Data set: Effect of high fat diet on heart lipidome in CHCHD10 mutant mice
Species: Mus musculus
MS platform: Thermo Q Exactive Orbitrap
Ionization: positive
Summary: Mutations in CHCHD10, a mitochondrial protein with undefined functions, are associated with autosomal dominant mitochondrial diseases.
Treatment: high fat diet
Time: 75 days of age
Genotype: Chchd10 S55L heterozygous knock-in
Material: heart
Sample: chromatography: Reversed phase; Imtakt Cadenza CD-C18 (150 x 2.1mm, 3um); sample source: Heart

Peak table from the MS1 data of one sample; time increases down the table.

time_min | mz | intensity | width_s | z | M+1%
25.23 | 996.780 | 9.4e5 | 8 | 1 | 72
25.23 | 737.058 | 7.8e5 | 137 | - | -
25.23 | 388.342 | 6.6e5 | 163 | - | -
25.23 | 1022.797 | 4.9e5 | 7 | 1 | 64
25.23 | 566.559 | 4.9e5 | 6 | - | -
25.23 | 969.759 | 4.5e5 | 8 | - | -
25.25 | 764.574 | 1.4e6 | 140 | - | -
25.25 | 1157.039 | 6.1e5 | 16 | 1 | 95
25.25 | 618.513 | 5.2e5 | 109 | - | -
25.25 | 1044.926 | 4.7e5 | 7 | - | -
25.25 | 815.746 | 3.8e5 | 11 | - | -
25.25 | 1183.057 | 3.7e5 | 12 | 1 | 83
25.27 | 940.868 | 3.9e6 | 12 | - | -
25.27 | 885.785 | 2.6e6 | 10 | 1 | 62
25.27 | 964.923 | 1.7e6 | 7 | 1 | 63
25.27 | 906.769 | 1.2e6 | 6 | - | -
25.27 | 992.899 | 4.2e5 | 14 | - | -
25.29 | 914.853 | 3.2e6 | 10 | 1 | 62
25.29 | 1010.906 | 1.0e6 | 24 | 1 | 53
25.29 | 845.741 | 6.6e5 | 31 | - | -
25.29 | 758.569 | 5.1e5 | 18 | - | -
25.29 | 951.912 | 4.9e5 | 10 | - | -
25.29 | 510.561 | 4.1e5 | 6 | - | -
25.29 | 994.762 | 4.0e5 | 10 | - | -
25.29 | 1036.926 | 3.4e5 | 8 | - | -
25.29 | 807.572 | 2.8e5 | 6 | - | -
25.29 | 556.442 | 2.3e5 | 128 | - | -
25.31 | 1127.060 | 1.0e6 | 8 | 1 | 73
25.31 | 1131.025 | 5.0e5 | 13 | 1 | 93
25.31 | 919.807 | 3.8e5 | 14 | - | -
25.31 | 998.908 | 3.6e5 | 11 | 1 | 89
25.31 | 549.488 | 2.9e5 | 34 | - | -
25.31 | 1014.879 | 2.3e5 | 8 | - | -
25.33 | 941.872 | 2.3e6 | 12 | - | -
25.33 | 966.884 | 1.7e6 | 11 | 1 | 72
25.33 | 664.946 | 3.8e5 | 10 | - | -
25.33 | 968.744 | 3.0e5 | 13 | - | -
25.33 | 680.481 | 2.9e5 | 128 | - | -
25.33 | 940.717 | 2.6e5 | 29 | - | -
25.33 | 570.458 | 2.5e5 | 138 | - | -
25.33 | 627.534 | 2.5e5 | 10 | - | -
25.35 | 664.457 | 6.9e5 | 159 | 1 | 30
25.35 | 904.742 | 4.9e5 | 25 | - | -
25.35 | 438.379 | 4.6e5 | 36 | - | -
25.35 | 526.432 | 4.2e5 | 129 | - | -
25.35 | 936.805 | 3.8e5 | 10 | - | -
25.35 | 735.063 | 3.5e5 | 123 | - | -
25.35 | 894.756 | 2.9e5 | 19 | - | -
25.35 | 825.693 | 2.7e5 | 25 | - | -
25.35 | 874.698 | 2.2e5 | 13 | - | -
25.35 | 939.711 | 2.2e5 | 17 | - | -
25.37 | 921.866 | 3.5e6 | 11 | 1 | 40
25.37 | 880.746 | 2.3e6 | 47 | - | -
25.37 | 750.559 | 5.4e5 | 128 | 1 | 52
25.37 | 827.710 | 4.8e5 | 34 | 1 | 61
25.37 | 896.719 | 4.8e5 | 30 | - | -
25.37 | 945.822 | 4.1e5 | 12 | 1 | 73
25.37 | 896.852 | 3.8e5 | 11 | - | -
25.37 | 695.011 | 3.1e5 | 126 | - | -
25.37 | 876.728 | 2.4e5 | 14 | - | -
25.39 | 853.726 | 2.1e6 | 45 | 1 | 56
25.39 | 675.678 | 1.7e6 | 6 | 1 | 45
25.39 | 942.885 | 1.2e6 | 13 | - | -
25.39 | 680.633 | 6.0e5 | 10 | 1 | 65
25.39 | 1026.997 | 4.5e5 | 6 | 1 | 83
25.39 | 915.817 | 3.6e5 | 28 | - | -
25.39 | 964.718 | 3.3e5 | 30 | 1 | 73
25.39 | 993.752 | 2.5e5 | 14 | - | -
25.39 | 808.739 | 2.2e5 | 45 | - | -
25.41 | 858.827 | 7.3e5 | 7 | 1 | 65
25.41 | 768.706 | 2.2e5 | 41 | - | -
25.43 | 832.811 | 9.7e5 | 8 | 1 | 44
25.43 | 851.709 | 7.0e5 | 33 | 1 | 59
25.43 | 829.726 | 4.6e5 | 23 | 1 | 45
25.43 | 811.757 | 2.3e5 | 11 | - | -
25.45 | 986.910 | 4.9e6 | 13 | 1 | 73
25.45 | 890.853 | 4.5e6 | 8 | 1 | 67
25.45 | 916.869 | 1.8e6 | 10 | 1 | 67
25.45 | 372.319 | 1.1e6 | 161 | - | -
25.45 | 895.809 | 9.4e5 | 8 | 1 | 63
25.45 | 1012.924 | 8.7e5 | 10 | 1 | 69
25.45 | 903.743 | 7.7e5 | 40 | - | -
25.45 | 806.796 | 4.2e5 | 8 | 1 | 51
25.45 | 921.824 | 3.6e5 | 10 | 1 | 58
25.45 | 893.700 | 2.5e5 | 13 | 1 | 52
25.45 | 617.587 | 2.4e5 | 12 | 1 | 63
25.47 | 591.571 | 1.7e6 | 8 | 1 | 55
25.47 | 869.793 | 1.4e6 | 8 | 1 | 58
25.47 | 965.850 | 1.0e6 | 10 | 1 | 57
25.47 | 991.867 | 4.5e5 | 10 | 1 | 61
25.47 | 872.722 | 2.5e5 | 21 | 1 | 32
25.47 | 949.938 | 2.3e5 | 6 | - | -
25.47 | 873.823 | 2.3e5 | 10 | - | -
25.47 | 1030.972 | 2.2e5 | 8 | 1 | 61
25.49 | 565.555 | 1.6e6 | 7 | 1 | 37
25.49 | 660.953 | 5.1e5 | 128 | - | -
25.49 | 847.811 | 4.3e5 | 7 | - | -
25.49 | 993.904 | 3.2e5 | 19 | - | -
25.49 | 482.406 | 3.2e5 | 129 | - | -
25.49 | 1044.989 | 3.1e5 | 8 | 1 | 77
25.49 | 550.629 | 2.9e5 | 127 | 1 | 46
25.49 | 872.842 | 2.4e5 | 11 | - | -
25.51 | 371.316 | 3.9e6 | 183 | - | -
25.51 | 838.822 | 1.8e6 | 8 | 1 | 65
25.51 | 843.777 | 5.2e5 | 7 | 1 | 52
25.51 | 1018.970 | 4.3e5 | 8 | 1 | 74
25.51 | 846.827 | 2.5e5 | 12 | - | -
25.51 | 981.823 | 2.2e5 | 6 | - | -
25.53 | 939.833 | 1.1e6 | 8 | 1 | 53
25.55 | 910.866 | 9.2e5 | 10 | 1 | 30
25.55 | 968.901 | 9.1e5 | 12 | 1 | 64
25.57 | 1000.924 | 4.2e5 | 12 | 1 | 60
25.59 | 662.948 | 9.1e5 | 140 | 1 | 46
25.59 | 515.426 | 4.0e5 | 116 | - | -
25.59 | 947.839 | 2.2e5 | 8 | 1 | 57
25.59 | 1121.999 | 2.2e5 | 127 | - | -
25.61 | 943.889 | 7.7e5 | 19 | - | -
25.61 | 994.915 | 4.3e5 | 13 | 1 | 72
25.61 | 529.441 | 3.9e5 | 117 | - | -
25.61 | 634.541 | 2.6e5 | 132 | - | -
25.61 | 614.484 | 2.2e5 | 121 | - | -
25.63 | 1195.124 | 5.8e6 | 8 | 1 | 87
25.63 | 392.288 | 2.5e5 | 138 | - | -
25.67 | 786.600 | 3.0e6 | 5 | 1 | 49
25.67 | 810.600 | 2.7e6 | 5 | 1 | 57
25.67 | 788.615 | 1.2e6 | 5 | 1 | 61
25.67 | 768.554 | 1.2e6 | 5 | 1 | 47
25.67 | 834.601 | 1.1e6 | 5 | 1 | 46
25.67 | 760.584 | 1.0e6 | 5 | 1 | 43
25.67 | 792.554 | 9.5e5 | 5 | 1 | 52
25.67 | 758.570 | 7.9e5 | 5 | 1 | 64
25.67 | 806.569 | 7.3e5 | 5 | 1 | 40
25.67 | 782.569 | 7.0e5 | 5 | 1 | 52
25.67 | 784.585 | 6.4e5 | 6 | - | -
25.67 | 812.656 | 6.3e5 | 5 | 1 | 63
25.67 | 808.584 | 5.1e5 | 5 | 1 | 44
25.67 | 923.882 | 5.0e5 | 17 | 1 | 50
25.67 | 744.554 | 4.6e5 | 5 | - | -
25.67 | 766.537 | 3.1e5 | 7 | - | -
25.67 | 776.559 | 2.9e5 | 8 | - | -
25.67 | 734.569 | 2.7e5 | 5 | - | -
25.67 | 633.532 | 2.5e5 | 131 | - | -
25.67 | 790.536 | 2.3e5 | 7 | - | -
25.69 | 860.842 | 5.9e5 | 11 | 1 | 62
25.69 | 970.920 | 2.6e5 | 12 | 1 | 64
25.69 | 886.856 | 2.5e5 | 11 | 1 | 53
25.71 | 391.284 | 7.6e5 | 143 | - | -
25.71 | 944.901 | 6.4e5 | 10 | 1 | 60
25.73 | 839.784 | 2.4e5 | 12 | 1 | 40
25.76 | 918.885 | 1.4e6 | 10 | 1 | 65
25.76 | 834.827 | 8.7e5 | 10 | 1 | 61
25.76 | 736.062 | 3.8e5 | 131 | - | -
25.76 | 923.839 | 3.2e5 | 10 | 1 | 61
25.78 | 1014.941 | 5.4e5 | 13 | 1 | 78
25.78 | 808.811 | 3.7e5 | 9 | 1 | 57
25.78 | 619.602 | 3.4e5 | 11 | 1 | 61
25.80 | 892.869 | 1.9e6 | 9 | 1 | 59
25.80 | 989.929 | 1.4e6 | 12 | - | -
25.80 | 897.824 | 5.2e5 | 9 | 1 | 62
25.80 | 738.059 | 3.5e5 | 132 | - | -
25.80 | 848.842 | 2.8e5 | 12 | 1 | 56
25.80 | 993.882 | 2.4e5 | 9 | 1 | 60
25.80 | 874.857 | 2.2e5 | 10 | 1 | 47
25.82 | 963.913 | 1.4e6 | 11 | 1 | 36
25.82 | 632.529 | 5.9e5 | 141 | - | -
25.82 | 593.587 | 5.1e5 | 9 | 1 | 42
25.82 | 967.866 | 2.3e5 | 10 | 1 | 77
25.84 | 866.854 | 7.5e5 | 9 | 1 | 67
25.84 | 937.898 | 6.2e5 | 16 | 1 | 43
25.84 | 871.806 | 2.5e5 | 9 | 1 | 66
25.84 | 468.390 | 2.3e5 | 125 | - | -
25.92 | 950.910 | 5.3e5 | 20 | 1 | 66
26.06 | 501.409 | 2.7e5 | 120 | - | -
26.08 | 946.917 | 3.9e5 | 9 | 1 | 71
26.08 | 862.859 | 3.1e5 | 14 | 1 | 57
26.10 | 920.901 | 4.7e5 | 10 | 1 | 67
26.10 | 1016.957 | 3.2e5 | 12 | 1 | 70
26.14 | 357.147 | 2.2e5 | 116 | - | -
26.16 | 991.945 | 2.8e5 | 15 | - | -
26.20 | 965.930 | 2.5e5 | 21 | - | -
26.31 | 371.163 | 2.5e5 | 115 | - | -
26.39 | 890.890 | 2.7e5 | 11 | 1 | 62
27.12 | 848.770 | 5.5e6 | 5 | 1 | 61
27.12 | 850.785 | 5.0e6 | 5 | 1 | 53
27.12 | 872.770 | 4.3e6 | 5 | 1 | 55
27.12 | 786.601 | 2.9e6 | 5 | 1 | 51
27.12 | 898.785 | 2.7e6 | 5 | 1 | 70
27.12 | 846.755 | 2.0e6 | 5 | 1 | 73
27.12 | 788.616 | 1.9e6 | 5 | 1 | 60
27.12 | 810.601 | 1.8e6 | 5 | 1 | 60
27.12 | 806.569 | 1.3e6 | 5 | - | -
27.12 | 822.754 | 1.3e6 | 5 | - | -
27.12 | 760.585 | 1.3e6 | 5 | 1 | 27
27.12 | 758.569 | 9.5e5 | 5 | 1 | 55
27.12 | 768.555 | 9.3e5 | 5 | 1 | 42
27.12 | 782.570 | 9.1e5 | 5 | - | -
27.12 | 834.600 | 9.0e5 | 5 | 1 | 71
27.12 | 820.739 | 8.4e5 | 5 | - | -
27.12 | 928.833 | 7.5e5 | 5 | 1 | 66
27.12 | 870.754 | 7.5e5 | 5 | 1 | 61
27.12 | 926.817 | 7.3e5 | 5 | 1 | 61
27.12 | 896.768 | 6.3e5 | 5 | 1 | 86
27.12 | 661.952 | 5.7e5 | 125 | - | -
27.12 | 784.584 | 5.7e5 | 11 | - | -
27.12 | 924.799 | 5.7e5 | 5 | 1 | 49
27.12 | 792.554 | 5.6e5 | 5 | 1 | 38
27.12 | 930.847 | 5.6e5 | 5 | 1 | 64
27.12 | 844.740 | 5.2e5 | 5 | 1 | 62
27.12 | 932.861 | 5.1e5 | 5 | 1 | 52
27.12 | 808.582 | 5.0e5 | 5 | - | -
27.12 | 812.656 | 4.9e5 | 5 | 1 | 48
27.12 | 809.586 | 4.3e5 | 5 | - | -
27.12 | 818.723 | 3.6e5 | 5 | 1 | 32
27.12 | 922.786 | 3.5e5 | 5 | - | -
27.12 | 958.880 | 3.3e5 | 5 | - | -
27.12 | 829.799 | 3.3e5 | 5 | - | -
27.12 | 744.554 | 3.2e5 | 5 | - | -
27.12 | 739.056 | 3.2e5 | 122 | - | -
27.12 | 888.801 | 3.1e5 | 5 | 1 | 38
27.12 | 862.786 | 2.9e5 | 5 | 1 | 64
27.12 | 934.878 | 2.8e5 | 5 | - | -
27.12 | 984.895 | 2.6e5 | 5 | - | -
27.12 | 956.865 | 2.6e5 | 5 | 1 | 38
27.12 | 916.833 | 2.6e5 | 5 | - | -
27.12 | 752.564 | 2.4e5 | 5 | - | -
27.12 | 636.556 | 2.2e5 | 5 | 1 | 16
27.12 | 787.671 | 2.2e5 | 5 | - | -
27.24 | 810.602 | 5.3e5 | 6 | 1 | 55
27.24 | 896.771 | 3.2e5 | 6 | - | -
27.24 | 926.817 | 2.8e5 | 6 | - | -
27.24 | 924.802 | 2.7e5 | 5 | 1 | 57
27.24 | 834.601 | 2.3e5 | 6 | - | -
27.26 | 788.616 | 3.9e5 | 5 | - | -
27.37 | 365.106 | 3.8e5 | 12 | - | -
27.39 | 881.757 | 1.5e6 | 6 | 1 | 57
27.39 | 907.773 | 1.1e6 | 6 | 1 | 56
27.39 | 879.742 | 1.1e6 | 7 | 1 | 61
27.39 | 905.758 | 7.7e5 | 7 | 1 | 55
27.39 | 855.742 | 6.5e5 | 7 | 1 | 58
27.39 | 553.391 | 5.8e5 | 78 | 1 | 30
27.39 | 853.727 | 5.4e5 | 7 | 1 | 59
27.39 | 877.729 | 3.6e5 | 7 | - | -
27.39 | 903.747 | 2.4e5 | 7 | 1 | 61
27.41 | 393.298 | 5.5e5 | 17 | 1 | 23
27.41 | 447.904 | 2.8e5 | 15 | - | -
27.41 | 719.855 | 2.5e5 | 9 | - | -
27.41 | 583.880 | 2.3e5 | 9 | - | -
27.43 | 430.914 | 8.1e5 | 10 | 1 | 7
27.43 | 498.902 | 6.0e5 | 9 | 1 | 7
27.43 | 497.480 | 5.7e5 | 9 | 2 | 73
27.43 | 566.890 | 5.5e5 | 7 | - | -
27.43 | 362.927 | 5.3e5 | 10 | - | -
27.43 | 702.864 | 5.0e5 | 9 | 1 | 12
27.43 | 634.877 | 4.4e5 | 5 | - | -
27.43 | 993.953 | 4.1e5 | 7 | 1 | 66
27.43 | 770.852 | 3.7e5 | 7 | - | -
27.43 | 838.840 | 3.5e5 | 7 | - | -
27.43 | 395.411 | 3.4e5 | 7 | 1 | 25
27.43 | 295.957 | 2.5e5 | 7 | - | -
27.43 | 569.365 | 2.4e5 | 9 | 1 | 32
27.43 | 651.867 | 2.2e5 | 9 | - | -
27.43 | 515.893 | 2.2e5 | 9 | - | -
27.45 | 331.989 | 4.8e5 | 9 | 3 | 75
27.47 | 608.878 | 3.4e5 | 10 | - | -
27.49 | 776.927 | 5.3e5 | 13 | - | -
27.49 | 1118.892 | 3.9e5 | 13 | - | -
27.49 | 540.890 | 2.6e5 | 10 | - | -
27.49 | 1164.134 | 2.4e5 | 15 | - | -
27.51 | 776.759 | 7.1e5 | 11 | - | -
27.51 | 409.272 | 3.4e5 | 11 | 1 | 25
27.51 | 1121.320 | 2.6e5 | 12 | - | -
27.51 | 779.258 | 2.4e5 | 9 | 3 | 117
27.51 | 1116.606 | 2.2e5 | 15 | - | -
27.53 | 895.715 | 2.6e6 | 10 | 1 | 64
27.53 | 897.730 | 2.4e6 | 10 | 1 | 71
27.53 | 923.746 | 1.8e6 | 10 | 1 | 67
27.53 | 921.730 | 1.8e6 | 10 | 1 | 59
27.53 | 932.110 | 1.5e6 | 10 | 1 | 4
27.53 | 869.700 | 1.1e6 | 10 | 1 | 62
27.53 | 871.714 | 1.1e6 | 10 | 1 | 53
27.53 | 931.709 | 8.8e5 | 12 | 1 | 29
27.53 | 893.700 | 8.6e5 | 10 | 1 | 58
27.53 | 853.725 | 5.7e5 | 10 | - | -
27.53 | 1165.136 | 5.6e5 | 11 | - | -
27.53 | 919.715 | 5.6e5 | 11 | - | -
27.53 | 920.718 | 5.5e5 | 9 | - | -
27.53 | 867.684 | 5.0e5 | 11 | 1 | 64
27.53 | 924.800 | 4.7e5 | 7 | - | -
27.53 | 931.508 | 4.6e5 | 6 | 1 | 91
27.53 | 1118.605 | 4.5e5 | 9 | 1 | 36
27.53 | 877.727 | 3.9e5 | 10 | 1 | 71
27.53 | 1168.634 | 3.7e5 | 14 | 2 | 81
27.53 | 824.768 | 3.5e5 | 9 | 1 | 49
27.53 | 934.909 | 3.2e5 | 10 | - | -
27.53 | 1121.032 | 3.2e5 | 10 | - | -
27.53 | 776.425 | 3.0e5 | 12 | 1 | 50
27.53 | 1121.176 | 3.0e5 | 11 | - | -
27.53 | 938.507 | 2.9e5 | 9 | - | -
27.53 | 903.742 | 2.8e5 | 10 | 1 | 64
27.53 | 1123.605 | 2.3e5 | 10 | - | -
27.53 | 1121.603 | 2.2e5 | 11 | - | -
27.55 | 900.800 | 5.3e6 | 7 | 1 | 64
27.55 | 834.600 | 5.3e6 | 6 | 1 | 56
27.55 | 784.584 | 4.5e6 | 6 | 1 | 44
27.55 | 848.769 | 3.7e6 | 7 | 1 | 58
27.55 | 850.784 | 3.2e6 | 7 | 1 | 60
27.55 | 836.614 | 2.8e6 | 6 | 1 | 49
27.55 | 768.554 | 2.4e6 | 6 | 1 | 48
27.55 | 898.785 | 2.2e6 | 7 | 1 | 66
27.55 | 734.569 | 1.8e6 | 6 | 1 | 48
27.55 | 792.553 | 1.6e6 | 6 | 1 | 54
27.55 | 832.583 | 1.4e6 | 6 | 1 | 61
27.55 | 814.630 | 1.3e6 | 6 | 1 | 49
27.55 | 744.554 | 1.1e6 | 6 | 1 | 48
27.55 | 759.636 | 9.5e5 | 6 | 1 | 45
27.55 | 703.575 | 9.2e5 | 6 | 1 | 47
27.55 | 1164.636 | 8.9e5 | 12 | 1 | 27
27.55 | 787.666 | 8.7e5 | 6 | 1 | 52
27.55 | 822.754 | 8.4e5 | 7 | 1 | 54
27.55 | 932.310 | 8.0e5 | 11 | - | -
27.55 | 731.606 | 7.8e5 | 5 | - | -
27.55 | 794.567 | 7.7e5 | 6 | 1 | 37
27.55 | 813.687 | 6.9e5 | 6 | - | -
27.55 | 1164.384 | 6.8e5 | 11 | 2 | 95
27.55 | 776.592 | 6.0e5 | 11 | 2 | 63
27.55 | 926.815 | 6.0e5 | 9 | 1 | 76
27.55 | 792.589 | 5.9e5 | 6 | 1 | 45
27.55 | 870.754 | 5.8e5 | 7 | 1 | 63
27.55 | 766.537 | 5.6e5 | 6 | - | -
27.55 | 748.527 | 5.4e5 | 5 | - | -
27.55 | 776.558 | 5.4e5 | 6 | 1 | 57
27.55 | 790.574 | 5.0e5 | 7 | 1 | 60
27.55 | 935.108 | 4.9e5 | 11 | - | -
27.55 | 764.522 | 4.9e5 | 5 | - | -
27.55 | 780.552 | 4.6e5 | 6 | - | -
27.55 | 815.697 | 4.1e5 | 6 | - | -
27.55 | 785.649 | 3.8e5 | 6 | - | -
27.55 | 1118.749 | 3.8e5 | 11 | 1 | 35
27.55 | 627.535 | 3.8e5 | 6 | 1 | 52
27.55 | 577.519 | 3.7e5 | 9 | 1 | 40
27.55 | 904.591 | 3.7e5 | 6 | - | -
27.55 | 836.545 | 3.6e5 | 6 | 1 | 41
27.55 | 756.553 | 3.6e5 | 5 | 1 | 40
27.55 | 804.552 | 3.4e5 | 5 | 1 | 51
27.55 | 766.574 | 3.3e5 | 5 | - | -
27.55 | 811.667 | 3.3e5 | 5 | - | -
27.55 | 603.535 | 3.2e5 | 7 | 1 | 45
27.55 | 828.549 | 3.2e5 | 6 | - | -
27.55 | 844.738 | 3.2e5 | 7 | 1 | 67
27.55 | 638.572 | 3.1e5 | 7 | 1 | 46
27.55 | 796.583 | 3.1e5 | 5 | - | -
27.55 | 800.578 | 3.1e5 | 4 | - | -
27.55 | 838.560 | 3.1e5 | 6 | - | -
27.55 | 1168.383 | 3.0e5 | 11 | 2 | 85
27.55 | 1119.320 | 2.8e5 | 12 | - | -
27.55 | 1116.750 | 2.8e5 | 13 | - | -
27.55 | 1123.748 | 2.7e5 | 6 | - | -
27.55 | 816.576 | 2.7e5 | 4 | - | -
27.55 | 753.613 | 2.6e5 | 5 | - | -
27.55 | 740.522 | 2.4e5 | 5 | - | -
27.55 | 840.574 | 2.3e5 | 6 | 1 | 30
27.55 | 575.504 | 2.3e5 | 7 | - | -
27.55 | 636.556 | 2.3e5 | 7 | - | -
27.55 | 757.621 | 2.3e5 | 4 | - | -
27.55 | 781.755 | 2.2e5 | 4 | - | -
27.57 | 830.569 | 1.6e6 | 6 | 1 | 49
27.57 | 931.909 | 9.5e5 | 14 | 1 | 12
27.57 | 777.261 | 3.4e5 | 10 | - | -
27.57 | 935.309 | 3.3e5 | 14 | 1 | 57
27.57 | 1116.891 | 2.9e5 | 10 | - | -
27.57 | 1116.464 | 2.7e5 | 11 | - | -
27.57 | 537.535 | 2.4e5 | 6 | - | -
27.59 | 872.770 | 3.1e6 | 7 | 1 | 59
27.59 | 846.754 | 1.7e6 | 7 | 1 | 54
27.59 | 928.831 | 7.3e5 | 9 | 1 | 81
27.59 | 930.847 | 7.1e5 | 9 | 1 | 63
27.59 | 820.738 | 7.0e5 | 7 | 1 | 54
27.59 | 896.769 | 5.8e5 | 7 | 1 | 76
27.59 | 812.655 | 5.0e5 | 7 | 1 | 43
27.59 | 1119.178 | 3.5e5 | 12 | - | -
27.59 | 922.784 | 3.1e5 | 7 | 1 | 46
27.59 | 1119.035 | 3.0e5 | 12 | - | -
27.59 | 925.803 | 2.9e5 | 7 | - | -
27.59 | 524.372 | 2.9e5 | 11 | - | -
27.59 | 600.507 | 2.8e5 | 10 | - | -
27.59 | 935.509 | 2.2e5 | 14 | - | -
